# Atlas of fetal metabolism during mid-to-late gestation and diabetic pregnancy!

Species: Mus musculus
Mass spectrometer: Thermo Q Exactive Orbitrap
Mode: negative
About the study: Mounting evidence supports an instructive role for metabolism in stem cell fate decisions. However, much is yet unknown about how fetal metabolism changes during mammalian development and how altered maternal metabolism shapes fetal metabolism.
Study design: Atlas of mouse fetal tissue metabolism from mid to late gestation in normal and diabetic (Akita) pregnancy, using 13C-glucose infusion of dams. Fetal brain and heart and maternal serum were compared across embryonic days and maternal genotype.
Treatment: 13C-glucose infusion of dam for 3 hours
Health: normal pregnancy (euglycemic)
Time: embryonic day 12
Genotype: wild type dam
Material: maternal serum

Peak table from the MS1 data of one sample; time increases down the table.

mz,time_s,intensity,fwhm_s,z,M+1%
563.1129,507,3.0e4,13,-,-
94.9543,507,2.6e4,45,-,-
521.0544,507,2.5e4,19,-,-
337.0398,507,2.3e4,13,-,-
419.0661,510,4.3e5,19,1,20
112.0387,510,3.9e5,16,-,-
383.0451,510,3.7e5,19,1,24
111.0071,510,2.4e5,26,1,12
305.0978,510,2.0e5,26,1,13
165.0388,510,1.5e5,29,-,-
313.0030,510,1.2e5,26,-,-
294.9922,510,1.0e5,26,-,-
372.9690,510,1.0e5,26,-,-
368.9833,510,9.5e4,16,-,-
115.0019,510,9.4e4,22,-,-
255.0586,510,8.9e4,19,-,-
346.0543,510,7.9e4,16,-,-
113.0421,510,6.7e4,16,-,-
661.0602,510,5.6e4,16,-,-
425.1032,510,4.5e4,13,-,-
468.9568,510,4.1e4,19,-,-
83.0122,510,4.0e4,26,-,-
134.0456,510,3.5e4,29,-,-
293.9961,510,2.9e4,19,-,-
343.0443,510,2.8e4,29,-,-
195.0318,510,2.6e4,29,-,-
289.9941,510,2.5e4,13,-,-
740.0797,510,2.5e4,13,-,-
205.1583,510,2.4e4,77,-,-
208.0450,510,2.1e4,13,-,-
87.0071,513,3.5e5,26,-,-
390.9797,513,1.8e5,23,1,15
85.0279,513,1.3e5,32,-,-
135.0282,513,1.2e5,39,-,-
323.0271,513,1.1e5,16,-,-
166.0130,513,1.1e5,13,-,-
194.0283,513,9.9e4,26,-,-
327.0668,513,9.4e4,51,1,19
182.9540,513,9.1e4,38,-,-
99.0071,513,9.0e4,39,-,-
448.0021,513,6.5e4,19,-,-
389.9834,513,4.1e4,23,-,-
191.0875,513,3.8e4,13,-,-
122.0231,513,3.6e4,23,-,-
212.0391,513,3.4e4,26,-,-
312.0066,513,2.9e4,23,-,-
178.0706,513,1.5e4,13,-,-
157.0128,513,1.4e4,16,-,-
168.9892,516,5.0e5,16,1,7
461.0794,516,2.7e5,13,-,-
175.0232,516,2.6e5,16,-,-
361.0162,516,2.6e5,13,-,-
178.0334,516,1.8e5,16,-,-
379.0266,516,1.7e5,13,-,-
429.9672,516,1.4e5,54,-,-
182.9367,516,1.2e5,68,-,-
232.0092,516,1.1e5,13,-,-
606.0715,516,9.5e4,16,-,-
382.9939,516,8.2e4,26,-,-
176.0267,516,7.2e4,16,-,-
364.9833,516,6.9e4,26,-,-
258.0373,516,6.6e4,13,-,-
563.1840,516,5.4e4,19,-,-
177.0301,516,5.3e4,13,-,-
545.1735,516,5.3e4,19,-,-
120.0108,516,4.2e4,23,-,-
146.0230,516,3.8e4,45,-,-
152.9789,516,3.7e4,19,-,-
171.0397,516,3.5e4,13,-,-
90.0172,516,3.0e4,13,-,-
291.1193,516,2.6e4,29,-,-
213.0003,516,2.5e4,19,-,-
129.0017,516,2.3e4,16,-,-
184.0712,516,2.2e4,23,-,-
353.1476,519,6.0e5,26,-,-
185.0747,519,2.6e5,26,-,-
260.9918,519,1.1e5,13,-,-
171.9992,519,1.0e5,16,-,-
150.0383,519,9.8e4,38,-,-
352.1442,519,9.6e4,23,-,-
246.9669,519,7.5e4,13,-,-
375.1294,519,7.4e4,20,-,-
253.0489,519,6.8e4,16,-,-
73.0279,519,5.9e4,64,-,-
251.0025,519,5.5e4,16,-,-
198.9528,519,5.2e4,32,-,-
328.9794,519,5.0e4,13,-,-
229.0921,519,4.8e4,23,-,-
147.0757,519,4.7e4,16,-,-
335.1373,519,4.4e4,26,-,-
286.0241,519,3.3e4,13,-,-
250.0355,519,3.0e4,17,-,-
259.0119,519,2.4e4,23,-,-
123.0467,519,2.3e4,23,-,-
197.9564,519,1.6e4,16,-,-
154.9457,519,1.4e4,13,-,-
261.0717,523,5.7e5,17,1,12
100.9840,523,3.0e5,51,-,-
172.9564,523,1.1e5,23,-,-
122.9659,523,7.4e4,17,-,-
